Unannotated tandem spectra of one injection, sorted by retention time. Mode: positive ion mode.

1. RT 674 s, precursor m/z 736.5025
peak 736.4993 I=1000
peak 239.0924 I=610
peak 733.4838 I=430
peak 733.9718 I=414
peak 347.1390 I=370
peak 734.4950 I=359
peak 237.0731 I=355
peak 308.1490 I=295
peak 91.0856 I=287
peak 215.1471 I=283

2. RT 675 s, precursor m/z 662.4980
peak 662.4976 I=1000
peak 550.3701 I=197
peak 218.0916 I=71
peak 577.8473 I=69
peak 190.9829 I=65
peak 250.1958 I=65
peak 309.1358 I=64
peak 133.0963 I=63
peak 601.4376 I=63
peak 421.3140 I=61

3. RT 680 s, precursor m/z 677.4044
peak 677.4081 I=1000
peak 231.1950 I=244
peak 674.4993 I=220
peak 437.2791 I=214
peak 510.3955 I=202
peak 587.8356 I=196
peak 673.5763 I=193
peak 459.2169 I=190
peak 319.0082 I=184
peak 371.1721 I=175

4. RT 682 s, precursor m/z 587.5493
peak 587.5484 I=1000
peak 585.4229 I=207
peak 544.8720 I=141
peak 96.9285 I=135
peak 552.9196 I=135
peak 421.2277 I=130
peak 209.1206 I=122
peak 584.0848 I=122
peak 193.0126 I=120
peak 283.1070 I=118

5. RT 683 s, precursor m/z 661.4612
peak 661.4625 I=1000
peak 477.3185 I=209
peak 297.2005 I=190
peak 659.4489 I=179
peak 325.1625 I=158
peak 496.2903 I=145
peak 126.1355 I=139
peak 256.8317 I=137
peak 306.1292 I=137
peak 329.0345 I=137

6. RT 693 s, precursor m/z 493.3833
peak 493.3824 I=1000
peak 381.2578 I=840
peak 269.1331 I=315
peak 437.1826 I=185
peak 382.2639 I=152
peak 270.1442 I=135
peak 146.9857 I=124
peak 383.2597 I=117
peak 223.1535 I=115
peak 357.1354 I=112

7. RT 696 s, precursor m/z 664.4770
peak 661.4658 I=1000
peak 662.4704 I=537
peak 225.0784 I=442
peak 664.4863 I=266
peak 203.1321 I=154
peak 603.4527 I=147
peak 243.0870 I=143
peak 602.4631 I=143
peak 489.3276 I=141
peak 227.0917 I=130

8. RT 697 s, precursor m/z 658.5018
peak 658.5023 I=1000
peak 656.4847 I=210
peak 546.3744 I=148
peak 547.3798 I=99
peak 544.3599 I=82
peak 225.0778 I=70
peak 548.3771 I=54
peak 434.2482 I=50
peak 601.4393 I=36
peak 489.3204 I=34

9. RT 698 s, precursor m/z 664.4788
peak 661.4661 I=1000
peak 662.4680 I=813
peak 225.0800 I=261
peak 549.3294 I=237
peak 601.4353 I=237
peak 179.0705 I=194
peak 604.4737 I=173
peak 377.1950 I=171
peak 662.5377 I=164
peak 406.0952 I=155

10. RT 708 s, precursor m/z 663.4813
peak 663.4846 I=1000
peak 661.4678 I=407
peak 158.9678 I=247
peak 233.2068 I=193
peak 371.1656 I=175
peak 551.3884 I=175
peak 495.2779 I=163
peak 234.0849 I=156
peak 297.2151 I=156
peak 235.1689 I=151

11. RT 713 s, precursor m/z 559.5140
peak 559.5128 I=1000
peak 557.4320 I=251
peak 557.4706 I=200
peak 355.1446 I=153
peak 132.9926 I=151
peak 515.3224 I=149
peak 124.0989 I=144
peak 298.9892 I=142
peak 519.2861 I=140
peak 329.0666 I=137

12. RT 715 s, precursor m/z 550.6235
peak 550.6210 I=1000
peak 221.9679 I=141
peak 261.0055 I=138
peak 135.0104 I=130
peak 181.0870 I=120
peak 439.1644 I=118
peak 521.3081 I=118
peak 90.9853 I=116
peak 177.0123 I=114
peak 101.0771 I=109

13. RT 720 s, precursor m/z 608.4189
peak 608.4176 I=1000
peak 373.0889 I=192
peak 413.2280 I=178
peak 416.0411 I=158
peak 420.2523 I=158
peak 430.2955 I=156
peak 191.1389 I=150
peak 606.7444 I=150
peak 142.1065 I=144
peak 129.0747 I=136

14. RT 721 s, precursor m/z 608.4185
peak 608.4192 I=1000
peak 422.2350 I=60
peak 500.7911 I=59
peak 287.1779 I=51
peak 344.1502 I=51
peak 307.3129 I=46
peak 521.0046 I=45
peak 472.1293 I=45
peak 558.2880 I=45
peak 217.0558 I=44

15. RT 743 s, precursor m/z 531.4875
peak 531.4852 I=1000
peak 90.9879 I=269
peak 135.0092 I=159
peak 288.1744 I=159
peak 406.7945 I=156
peak 116.0914 I=154
peak 289.8167 I=141
peak 330.2169 I=137
peak 244.8706 I=134
peak 162.0627 I=132

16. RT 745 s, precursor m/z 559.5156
peak 559.5153 I=1000
peak 371.1545 I=297
peak 515.3154 I=256
peak 230.9809 I=249
peak 227.8467 I=237
peak 377.1120 I=227
peak 490.9334 I=221
peak 90.9816 I=208
peak 526.3497 I=205
peak 202.9091 I=202

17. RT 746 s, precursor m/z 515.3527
peak 515.3502 I=1000
peak 352.9792 I=218
peak 397.3374 I=182
peak 513.4774 I=175
peak 312.1196 I=164
peak 251.0509 I=155
peak 282.0404 I=148
peak 107.9754 I=146
peak 184.9785 I=144
peak 162.0541 I=142

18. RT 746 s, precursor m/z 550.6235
peak 550.6236 I=1000
peak 120.9987 I=164
peak 184.8932 I=162
peak 328.1878 I=156
peak 331.1980 I=147
peak 125.8299 I=143
peak 281.2998 I=143
peak 261.8608 I=141
peak 135.0051 I=137
peak 358.1480 I=133

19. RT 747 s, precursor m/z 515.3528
peak 515.3582 I=1000
peak 256.3028 I=188
peak 469.3554 I=185
peak 122.9853 I=174
peak 243.9425 I=172
peak 359.0773 I=167
peak 363.7822 I=167
peak 148.9857 I=159
peak 424.3857 I=146
peak 137.0644 I=138

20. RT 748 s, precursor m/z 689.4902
peak 689.4943 I=1000
peak 686.4487 I=207
peak 465.2483 I=192
peak 577.3651 I=173
peak 216.9258 I=163
peak 90.9869 I=148
peak 230.9861 I=148
peak 514.1379 I=148
peak 203.0273 I=144
peak 470.4532 I=142

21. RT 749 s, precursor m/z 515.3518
peak 515.3491 I=1000
peak 469.3105 I=196
peak 283.7512 I=151
peak 397.2290 I=147
peak 365.7937 I=145
peak 283.2559 I=139
peak 303.1687 I=137
peak 119.0103 I=129
peak 444.8009 I=129
peak 89.0184 I=127

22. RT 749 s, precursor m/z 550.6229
peak 550.6253 I=1000
peak 393.0208 I=151
peak 290.8638 I=125
peak 107.9729 I=123
peak 242.2833 I=116
peak 226.9515 I=114
peak 245.1232 I=112
peak 313.3172 I=112
peak 510.9831 I=112
peak 547.3215 I=112

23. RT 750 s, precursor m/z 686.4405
peak 686.4400 I=1000
peak 90.9871 I=516
peak 313.1221 I=447
peak 683.9583 I=361
peak 524.3214 I=347
peak 206.8951 I=310
peak 239.0607 I=310
peak 124.0932 I=301
peak 249.0074 I=301
peak 258.1615 I=297

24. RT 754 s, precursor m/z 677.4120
peak 677.4111 I=1000
peak 249.1724 I=275
peak 607.3844 I=263
peak 204.9825 I=254
peak 675.4525 I=235
peak 226.9517 I=223
peak 181.9479 I=217
peak 63.8902 I=196
peak 90.9878 I=196
peak 583.3088 I=193

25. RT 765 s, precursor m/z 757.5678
peak 757.5660 I=1000
peak 516.3779 I=181
peak 216.9251 I=138
peak 645.4418 I=133
peak 330.9377 I=95
peak 158.9684 I=93
peak 219.9206 I=92
peak 690.5030 I=90
peak 258.9930 I=89
peak 417.2401 I=89

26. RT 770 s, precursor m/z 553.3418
peak 550.6293 I=1000
peak 551.6321 I=510
peak 244.8479 I=302
peak 553.3360 I=270
peak 399.2190 I=195
peak 551.3225 I=195
peak 413.0352 I=190
peak 164.0725 I=167
peak 369.8028 I=167
peak 303.1637 I=162

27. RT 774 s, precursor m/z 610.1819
peak 355.0678 I=1000
peak 299.0640 I=461
peak 285.0102 I=457
peak 356.0717 I=432
peak 239.0956 I=312
peak 344.9753 I=295
peak 357.0670 I=252
peak 281.0472 I=240
peak 401.9894 I=234
peak 301.0568 I=178

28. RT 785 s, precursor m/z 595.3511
peak 537.3915 I=1000
peak 538.3911 I=306
peak 593.5059 I=214
peak 251.1197 I=148
peak 242.2893 I=134
peak 282.1067 I=129
peak 353.1802 I=129
peak 375.8269 I=122
peak 574.2611 I=122
peak 537.3142 I=120

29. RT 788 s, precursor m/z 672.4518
peak 537.3947 I=1000
peak 538.3998 I=403
peak 316.2108 I=107
peak 669.9161 I=107
peak 208.9567 I=105
peak 640.4129 I=102
peak 430.8325 I=89
peak 669.4141 I=86
peak 592.9674 I=83
peak 669.3410 I=83

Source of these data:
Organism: Mus musculus
Mass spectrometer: maXis
Method: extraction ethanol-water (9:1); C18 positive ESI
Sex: female
Extract: ethanol-water (9:1)
Genotype: germ free
Health: healthy
Dataset: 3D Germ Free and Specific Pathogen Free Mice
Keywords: mouse
Repository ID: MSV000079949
